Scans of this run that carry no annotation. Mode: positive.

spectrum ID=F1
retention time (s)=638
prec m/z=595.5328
456.8462	9999
525.2888	9486
227.9600	8974
226.9504	8587
362.9156	7819
575.4004	7689
480.7530	7432
593.4310	6920
281.2024	6793
220.9343	6663
524.8309	6407
359.2456	6281
216.9246	5895
173.0725	5638
188.0332	5638
294.9285	5638
363.9295	5638
389.8248	5638

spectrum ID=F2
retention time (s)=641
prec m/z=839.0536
226.9501	9999
702.8494	2920
158.9645	2751
702.8645	2668
566.8871	2563
362.9363	2436
498.8951	2142
430.9113	1638
772.4905	1555
634.8920	1302
495.5852	1261
262.2156	1177
459.3195	1177
294.9572	1071
405.2923	1071
567.8793	1050
200.9595	1030
334.8158	1030

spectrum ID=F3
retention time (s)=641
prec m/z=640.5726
226.9530	9999
311.2953	9653
283.2669	8615
637.6212	6319
364.9260	6203
162.1316	5861
304.9736	5400
592.2748	5400
122.0894	5284
157.0793	5284
223.1044	5284
301.1738	5284
166.1311	5057
299.0092	5057
363.2125	5057
369.1903	5057
376.2158	4942
560.2853	4942

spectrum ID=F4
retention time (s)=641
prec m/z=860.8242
441.2955	9999
442.2974	3073
226.9496	1003
158.9652	787
522.6028	687
443.3003	543
362.9268	533
857.6666	524
856.6776	479
722.1080	470
111.1156	452
353.8281	434
858.5247	425
538.8395	416
694.1165	416
720.8681	416
457.2792	389
507.8454	389

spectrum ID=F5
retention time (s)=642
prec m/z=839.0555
226.9494	9999
566.8753	2724
702.8585	2663
634.8762	2474
770.8475	1739
158.9610	1656
835.5730	1572
703.8683	1488
430.9093	1257
772.5005	1257
362.9266	1237
773.4879	1216
228.9567	1153
349.8967	1132
361.2430	1111
364.2965	1090
837.5197	1090
265.1418	1069

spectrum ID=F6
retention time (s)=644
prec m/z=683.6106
681.3657	9999
200.1306	9051
301.7188	8238
492.8856	8238
127.0342	7565
183.0622	7161
379.9211	7027
215.0905	6752
228.9638	6079
404.8948	6079
681.4171	5945
681.6016	5945
153.9871	5675
265.9722	5675
419.0451	5675
446.0051	5675
650.9066	5541
245.1768	5406

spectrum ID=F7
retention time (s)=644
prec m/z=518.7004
441.3012	9999
485.2989	7033
442.3125	3617
391.2000	2964
226.9691	2713
362.9067	2614
327.2130	2513
386.8556	2513
253.0464	2463
257.0788	2413
515.3867	2413
381.3146	2362
176.9307	2312
342.2132	2312
460.3764	2312
473.3985	2262
503.3141	2262
129.9641	2161

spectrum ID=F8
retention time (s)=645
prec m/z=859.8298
441.2982	9999
442.3029	2717
443.3027	632
857.6669	484
226.9506	396
362.9240	344
228.9576	336
702.8609	296
315.1516	288
442.3839	288
320.8661	284
430.9217	280
439.2819	264
727.4697	228
438.5034	216
171.0102	204

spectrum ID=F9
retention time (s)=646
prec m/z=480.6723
441.2959	9999
442.2966	2318
254.2847	954
256.2637	836
228.2300	653
217.1040	426
313.1569	411
258.2658	374
346.0213	374
284.2889	367
447.2738	367
458.3197	367
478.4586	360
220.0349	352
413.8912	352
243.9464	345
388.2059	345
242.2866	337

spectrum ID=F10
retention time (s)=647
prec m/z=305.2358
303.1048	9999
263.1494	3890
303.1767	3493
238.9109	3335

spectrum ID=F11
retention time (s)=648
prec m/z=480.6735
441.2976	9999
442.3004	3497
257.2711	888
226.9584	874
458.2395	831
459.7911	702
478.3155	688
229.2292	659
255.2824	659
228.2633	645
256.2643	645
443.3067	645
444.2834	645
129.0514	630
212.2313	630
317.2657	630
243.2953	616
339.3405	616

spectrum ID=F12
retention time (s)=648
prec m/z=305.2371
303.1443	9999
165.0141	5801
185.1163	5099
112.9135	4801
303.1039	4599
230.0547	4099
303.2445	3801

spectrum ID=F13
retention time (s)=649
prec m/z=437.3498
435.2324	9999
202.9290	5589
215.2589	5159
229.0654	4516
301.1787	4516
140.0061	4300
360.3415	4085
186.2193	3976
252.8826	3976
359.0811	3976
379.2722	3976
435.2040	3976
435.3569	3976
371.9495	3870
434.2865	3870
133.1080	3764
273.9971	3764
294.1963	3764

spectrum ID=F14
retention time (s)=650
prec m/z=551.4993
548.3521	9999
282.3027	8285
345.8988	7761
213.1012	7630
323.9412	7495
480.8415	7233
129.0488	7102
543.3764	7102
299.3445	6971
283.9868	6841
341.3585	6710
431.7071	6710
492.5348	6313
548.3878	6182
188.0975	6051
398.8783	6051
493.5598	5789
154.0581	5654

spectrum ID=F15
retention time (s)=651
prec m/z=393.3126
391.1949	9999
346.7925	4399
238.9037	3399
215.2348	3267
362.1971	3267
352.9680	2867
390.2453	2867
391.3152	2800
254.9757	2666
351.0828	2666
218.9315	2600
357.2348	2600
391.1066	2600
354.9145	2533
391.4018	2533
306.1705	2467
142.9425	2399
256.9685	2399

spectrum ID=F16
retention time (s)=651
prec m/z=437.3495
185.8875	9999
184.8837	6995
188.9902	6497
340.9568	6372
434.2974	6120
298.9753	5995
242.3017	5874
228.9531	5748
374.2811	5748
210.1135	5623
435.3553	5623
434.4425	5497
197.9985	5372
320.8319	5372
105.0461	5246
435.2228	5246
246.1012	5000
391.1892	5000

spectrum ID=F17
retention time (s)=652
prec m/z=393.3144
226.9532	9999
235.7736	5589
391.1962	5491
378.3832	4608
391.2852	4608
184.9010	4413
134.9963	4215
227.9512	4215
158.9606	4019
362.1925	4019
279.8060	3921
391.2558	3921
171.0243	3726
281.0956	3726
333.2480	3530
373.2378	3432

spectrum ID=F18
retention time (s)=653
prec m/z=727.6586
685.4276	9999
322.8651	9700
424.1099	8211
456.8387	8211
213.1140	8059
411.3251	8059
158.9653	7760
388.8690	7760
689.9399	7315
320.8631	7162
591.4819	7162
250.8862	7016
315.1006	7016
524.8435	6717
226.9529	6570
531.3204	6570
643.4329	6570
706.1148	6570

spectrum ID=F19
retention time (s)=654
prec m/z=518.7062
477.3103	9999
441.3006	8729
515.3398	7974
198.9758	7088
417.3800	7088
270.3049	6832
381.1042	6832
221.9644	5946
313.0942	5946
226.9496	5822
441.0469	5694
442.3055	5694
485.2937	5694
382.0758	5443
265.1616	5315
377.1371	5187
479.3336	5187
265.9593	5063

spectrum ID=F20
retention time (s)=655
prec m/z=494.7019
226.9460	9999
492.5543	3392
463.2825	2822
270.3049	2679
271.3203	2143
455.3183	2143
111.0362	2107
288.8090	2107
362.9183	2107
441.8989	1929
257.1582	1821
437.2351	1787
212.2402	1714
294.9521	1679
340.1724	1679
178.9906	1643
356.9241	1643
455.1467	1607

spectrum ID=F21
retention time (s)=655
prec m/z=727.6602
184.8915	9999
724.5967	9748
725.4736	8766
158.9711	7036
243.1029	6790
424.9207	6665
456.8291	6665
685.4224	6665
686.4352	6665
457.0334	6543
192.1476	6418
467.3291	6418
601.3349	6297
611.1328	5925
685.4634	5678
232.9155	5432
568.3204	5432
344.9413	5307

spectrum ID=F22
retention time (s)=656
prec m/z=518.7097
441.2952	9999
376.1902	9335
223.0948	8001
226.9566	8001
300.9858	8001
219.1244	7669
268.3066	7499
203.9031	7330
314.9764	7167
474.2148	7167
516.5052	6998
199.0568	6832
480.4964	6832
502.5241	6832
244.0935	6666
259.1979	6666
302.0845	6666
335.9142	6666

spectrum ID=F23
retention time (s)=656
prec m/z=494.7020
226.9520	9999
158.9644	4877
492.3043	4681
455.3138	3998
492.5518	3316
311.1776	3171
270.3146	3120
427.3644	3071
463.2898	3071
242.2881	2926
362.9401	2682
180.8988	2585
428.2780	2585
120.9884	2535
315.9445	2487
417.7489	2487
337.3853	2439
173.0800	2340

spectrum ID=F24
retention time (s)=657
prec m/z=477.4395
256.2726	9999
441.2979	6630
302.7971	6528
337.1441	6210
265.9651	5683
133.0905	5473
204.0536	5473
158.9675	5366
459.3458	5263
229.2858	5156
162.9330	5053
238.1154	4526
474.4269	4211
419.2753	4106
242.2838	3999
253.8695	3894
352.3900	3894
459.2863	3894

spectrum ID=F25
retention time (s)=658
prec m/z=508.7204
441.2964	9999
442.2961	8663
256.3047	7834
306.8958	4240
270.3151	4009
492.5486	3731
243.9412	3408
506.5485	2949
463.4145	2810
305.1700	2765
226.9512	2718
257.3177	2626
361.9372	2535
506.3336	2535
384.2443	2487
265.9673	2395
239.1882	2350
354.8820	2350

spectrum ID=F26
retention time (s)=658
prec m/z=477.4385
228.2340	9999
256.2605	8659
226.9569	8290
351.1922	8048
292.8944	7925
242.2796	7802
158.9750	7684
133.0906	6709
133.9919	6462
413.2755	5975
255.9375	5852
275.1656	5610
329.0681	5610
107.0822	5487
192.1944	5487
475.2847	5487
147.0575	5364
460.2675	5364

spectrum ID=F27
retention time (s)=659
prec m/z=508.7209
441.2966	9999
442.2966	4037
441.3408	2674
506.5457	2513
438.2267	2005
298.3435	1764
443.3060	1737
424.1984	1685
248.1322	1657
507.1962	1630
477.2605	1524
433.9206	1497
142.0648	1471
494.5091	1417
435.2603	1390
507.1189	1390
506.8232	1363
245.1200	1337

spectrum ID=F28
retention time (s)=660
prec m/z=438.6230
371.1623	9999
214.2542	9152
273.1479	7467
242.2786	7225
300.9736	6745
315.1509	6624
436.2972	6624
403.8240	6019
287.1067	5903
216.9205	5782
321.8634	5782
373.2468	5782
107.9608	5419
215.2537	5419
207.1859	5298
209.7600	5298
184.8862	5177
301.1698	5060

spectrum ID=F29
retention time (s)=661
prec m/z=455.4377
453.2913	9999
175.0127	7902
453.2071	7902
223.1329	6500
453.7587	5599
413.2688	5400
453.8045	5298
453.2559	5198
419.7390	4900
453.4706	4801
377.1509	4698
188.0460	4400
199.9557	4400
254.2972	4300
385.2270	4300
436.2819	4300
171.0050	4198
184.8916	4198

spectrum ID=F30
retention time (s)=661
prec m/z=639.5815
569.3061	9999
636.4901	5934
283.2635	5546
637.4163	5311
636.3908	4842
199.0901	4607
578.1754	4530
254.0022	4061
420.8845	3984
144.0018	3904
331.2040	3904
282.3148	3827
155.0679	3750
184.8825	3750
252.8666	3750
501.8720	3750
303.1014	3669
139.1511	3592

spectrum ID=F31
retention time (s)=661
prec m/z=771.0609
226.9517	9999
362.9287	3730
634.8781	3462
430.9091	2384
566.8963	2365
498.8997	1769
702.8596	1597
352.3035	1443
158.9632	1423
265.9630	1366
769.5045	1230
432.9014	1058
200.9473	1000
462.7927	1000
256.9758	981
305.2146	981
769.0391	942
108.0829	923

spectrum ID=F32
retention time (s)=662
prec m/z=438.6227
214.2542	9999
257.3185	8751
211.2247	7921
242.2784	7921
313.1403	7779
274.1335	7504
129.9903	7362
185.9086	6949
233.8890	6669
237.0980	6389
409.3506	6389
288.8911	6252
306.8871	6252
270.3254	6114
434.7894	6114
231.1009	5976
260.8957	5976
373.0682	5976

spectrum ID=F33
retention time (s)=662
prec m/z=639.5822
158.9628	9999
636.5173	8173
265.9628	8051
636.3972	7318
483.3807	7196
566.8926	7196
469.9106	7073
411.3296	6951
569.3148	6951
473.9174	6833
185.8869	6711
333.2088	6588
637.4156	6588
213.0736	6344
284.2698	6344
637.8989	6344
491.3046	5977
511.8324	5977

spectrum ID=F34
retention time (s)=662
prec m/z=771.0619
226.9517	9999
158.9662	4092
430.9177	3899
498.9070	3220
634.8710	2396
566.8846	2373
768.5490	2010
362.9280	1429
550.3286	1429
161.1328	1307
499.9065	1283
285.1033	1211
153.1274	1186
198.9592	1138
249.2253	1138
478.5416	1138
500.9035	1138
641.9507	1114

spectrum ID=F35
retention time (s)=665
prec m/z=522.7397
455.3095	9999
520.5751	8513
456.3114	6510
480.5083	5907
270.3152	5304
519.5718	4884
503.3022	4790
388.8488	4326
320.8631	3489
481.5232	3441
184.8931	3395
226.9390	3395
520.5351	3255
108.0831	3163
271.3124	3163
177.0712	2419
441.2988	2372
129.9850	2326

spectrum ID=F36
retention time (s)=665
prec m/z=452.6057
413.2717	9999
142.0841	8127
276.1591	8127
226.2561	7971
256.2570	7498
437.5016	7342
399.7968	7186
175.0104	7030
285.2931	6718
315.1460	6562
428.3401	6406
266.8421	5938
228.2417	5782
419.2349	5626
450.5043	3749

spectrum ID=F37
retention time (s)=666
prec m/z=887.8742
455.3149	9999
456.3171	7724
430.9108	3022
885.6955	2215
226.9508	1573
320.8727	1324
438.4942	1324
438.5283	1200
215.1342	1139
617.7764	1139
252.8847	1077
466.5425	1077
190.9003	1035
486.0866	1014
243.9444	994
441.2908	994
615.9479	994
706.6371	994

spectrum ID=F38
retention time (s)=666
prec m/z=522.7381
455.3083	9999
480.5138	6704
520.5776	5989
320.8646	5582
519.5659	5433
456.3177	4517
270.2820	4113
317.1482	2946
464.5101	2894
487.1924	2843
419.3365	2741
455.2357	2741
184.8898	2691
108.0810	2639
270.3277	2639
283.1294	2639
457.3438	2589
519.6284	2589

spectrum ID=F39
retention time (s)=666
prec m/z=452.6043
450.5079	9999
321.3966	8595
228.2360	8421
257.2730	8247
155.0087	8069
175.0146	8069
296.7960	8069
432.6870	8069
127.1446	7895
317.8963	7895
450.3204	7895
256.2558	7721
385.1458	7369
184.8947	7195
284.8260	7017
319.8504	7017
413.2645	7017
329.1728	6843

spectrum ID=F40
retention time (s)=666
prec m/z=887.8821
455.3123	9999
456.3142	3413
226.9554	2226
457.3239	1880
885.7034	1442
438.5055	1313
430.9587	1095
468.4954	1040
281.9121	949
511.5651	949
420.8781	931
721.7216	931
702.0585	876
715.8963	876
176.9758	857
489.3247	839
294.9650	821
505.2619	821

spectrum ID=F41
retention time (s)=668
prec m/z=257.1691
173.1100	9999
159.0933	9150
121.0850	6441
257.1726	6267

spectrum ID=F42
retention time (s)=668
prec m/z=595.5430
226.9553	9999
525.2969	9071
362.9290	8951
593.4822	8606
456.8538	8257
529.2861	8138
593.4042	8138
547.2936	7559
593.6507	7325
392.9209	6511
456.3158	6511
256.9673	6281
455.3372	6047
593.3269	5932
419.3009	5813
391.8765	5583
198.9478	5464
582.3861	5349

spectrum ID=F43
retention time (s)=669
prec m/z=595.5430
592.5055	9999
184.8872	8017
525.2779	6424
226.9453	5565
294.9439	4636
430.9164	4570
388.8492	3777
593.3582	3643
362.9349	3577
186.0847	3511
593.5331	3511
252.8694	3311
526.3027	3311
393.2086	3245
156.0815	2981
257.0820	2981
519.0546	2981
561.3558	2981

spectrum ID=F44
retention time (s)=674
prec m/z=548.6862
481.2548	9999
508.5299	6103
401.9442	4660
451.3178	4575
284.2926	4492
513.8137	4492
158.9617	4067
90.9764	3982
546.2430	3982
171.0602	3899
358.2751	3899
226.2113	3813
504.2432	3813
287.1514	3728
307.2672	3728
495.3514	3728
505.2400	3728
534.5580	3559

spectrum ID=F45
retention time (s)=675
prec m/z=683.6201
226.9495	9999
681.4517	8878
155.0715	8628
305.1611	7377
681.5500	7252
681.5908	7252
613.3381	6501
239.9685	6376
365.8103	6251
541.2559	6251
265.9567	5750
494.5655	5750
641.0396	5750
166.0163	5625
158.9636	5500
419.2245	5500
614.3320	5500
254.8768	5375

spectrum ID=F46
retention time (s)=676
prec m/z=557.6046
555.3074	9999
216.9281	9000
509.5606	7695
554.3922	7497
510.5492	7397
171.0741	5999
555.4042	5600
554.4254	5499
317.1608	5398
515.3466	5298
527.3857	5298
108.0821	5100
265.9631	5100
490.2261	5000
125.1097	4899
555.5700	4798
378.9608	4698
555.6028	4698

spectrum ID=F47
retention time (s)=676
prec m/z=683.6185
226.9566	9999
681.5623	6732
362.9302	6541
216.9164	5290
470.9175	5194
188.0994	5000
231.0895	4904
235.9145	4809
257.1629	4618
382.1435	4618
399.9463	4618
418.3090	4618
681.3204	4519
161.0247	4423
319.1483	4423
142.9424	4232
268.9670	4232
459.2550	4232

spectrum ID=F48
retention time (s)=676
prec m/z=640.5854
226.9522	9999
283.2606	9603
638.4084	7724
570.3256	7427
637.5117	7032
265.9639	6335
286.0447	5741
362.9622	5346
488.3688	5346
168.0737	5148
571.2711	5148
300.9704	5049
591.8618	5049
507.1766	4950
210.0413	4851
214.1560	4851
513.3701	4653
606.1051	4653

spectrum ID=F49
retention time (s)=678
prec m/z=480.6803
441.2997	9999
442.3002	4596
255.2870	1893
191.0333	1862
345.9417	1769
322.9235	1646
345.2390	1553
442.4077	1521
478.7736	1521
228.2654	1459
132.9308	1428
242.2979	1428
243.9427	1428
380.1468	1428
294.3145	1397
460.2788	1397
477.2206	1365
252.2663	1335

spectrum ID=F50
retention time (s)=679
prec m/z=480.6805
441.2976	9999
464.5211	4231
179.0042	2522
462.5206	2480
437.2108	2394
438.1432	2352
371.1524	2265
254.2902	2222
275.1693	2222
149.0236	2180
328.2283	2137
127.1516	2094
349.1674	2052
478.3232	2009
478.8057	1924
238.9148	1881
242.2819	1881
258.2701	1837

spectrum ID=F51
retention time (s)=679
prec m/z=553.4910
497.2776	9999
551.3535	4807
498.2773	4455
508.5455	3091
441.2191	1932
509.5534	1883
551.6255	1147
551.8203	1147
550.6205	893
442.2236	809
226.9485	773
199.1049	749
352.8055	724
515.2959	712
517.2928	664
485.1051	652
108.0833	640
158.9678	640

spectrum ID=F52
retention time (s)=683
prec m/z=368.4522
282.3151	9999
326.3428	4185
308.3351	2118
327.3433	2011
283.3182	1580
252.8784	1454
201.0383	1095
232.1392	1059
313.0800	969
313.3371	934
136.1148	880
232.0968	862
329.2420	826
212.2377	808
253.8827	808
299.3282	808
324.3268	772
254.8806	754

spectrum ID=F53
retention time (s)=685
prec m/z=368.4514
326.3466	9999
282.3167	9627
327.3424	2195
283.3167	1931
308.3331	1826
173.0963	1534
215.1814	1375
272.7646	1270
225.1536	1190
328.3367	1190
167.0069	1137
324.3327	1137
282.2826	1111
165.0764	1032
298.3173	1005
116.1060	978
284.3163	978
308.3770	926

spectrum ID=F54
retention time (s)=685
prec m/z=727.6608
725.5858	9999
685.4391	6350
686.4236	5749
725.5236	4101
226.9582	3849
657.3721	3552
403.2903	3301
592.7943	3201
725.6938	2800
158.9645	2750
265.9729	2600
724.6064	2550
133.0772	2500
280.2483	2500
456.8426	2500
528.8195	2500
320.8573	2450
441.2979	2351

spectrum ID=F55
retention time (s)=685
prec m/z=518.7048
515.4128	9999
237.1064	6352
193.1198	4170
362.9226	2834
270.3111	2639
516.4199	2313
243.9369	2116
194.1249	1987
324.3327	1759
226.9474	1531
515.2933	1531
177.1087	1498
473.4104	1466
266.3002	1433
403.2463	1433
311.9406	1400
267.1483	1368
430.9393	1368

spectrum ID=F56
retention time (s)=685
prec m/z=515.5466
237.1068	9999
193.1184	6837
477.3060	2039
238.1142	1982
108.0792	1638
512.5851	1609
123.1188	1580
441.2995	1551
193.1533	1523
135.0030	1494
270.9799	1351
485.2940	1351
170.0548	1321
443.2939	1321
513.3520	1321
239.1088	1293
176.0274	1264
226.9536	1236

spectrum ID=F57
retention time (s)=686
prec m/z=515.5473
193.1183	9999
237.1086	9143
238.1154	3953
194.1254	2263
512.5638	1805
180.1423	1633
156.0807	1547
229.2316	1547
448.8858	1547
195.1294	1462
438.2798	1404
226.9572	1346
243.9343	1346
177.1029	1318
161.1347	1261
294.9444	1232
489.0429	1232
158.9649	1203

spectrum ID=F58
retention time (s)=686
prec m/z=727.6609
725.5864	9999
226.9450	8599
685.4367	5662
725.4610	4851
686.4263	4410
724.7820	3822
252.8687	3601
313.2307	3529
595.4647	3529
312.1330	3455
129.9894	3382
723.5571	3382
454.5057	3308
659.5144	3308
209.0405	3234
246.7334	3234
400.3098	3234
179.0650	3162

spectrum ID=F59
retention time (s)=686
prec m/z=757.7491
755.4531	9999
754.6130	9753
226.9526	9425
755.5522	6229
362.9238	6147
755.6194	5901
141.8398	5573
265.9621	5409
556.8586	4754
216.9238	3934
469.3569	3770
477.2045	3770
469.9131	3688
472.4441	3688
688.5226	3606
310.3148	3524
320.8653	3524
158.9627	3442

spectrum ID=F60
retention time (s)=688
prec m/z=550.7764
508.5452	9999
509.5498	4912
481.2643	3838
503.2465	2732
548.5822	2500
483.2475	2093
477.2999	1802
463.2643	1656
253.2094	1628
176.1007	1511
128.9524	1483
547.3337	1483
548.4074	1483
253.2769	1424
268.2966	1424
149.0961	1395
532.5853	1395
156.0781	1366

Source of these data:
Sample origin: Cyanobacteria
Instrument: maXis
Preparation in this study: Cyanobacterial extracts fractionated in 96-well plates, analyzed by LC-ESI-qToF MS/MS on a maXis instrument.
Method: LC-ESI-qToF MS/MS, maXis
Dataset: Cyanobacteria
MassIVE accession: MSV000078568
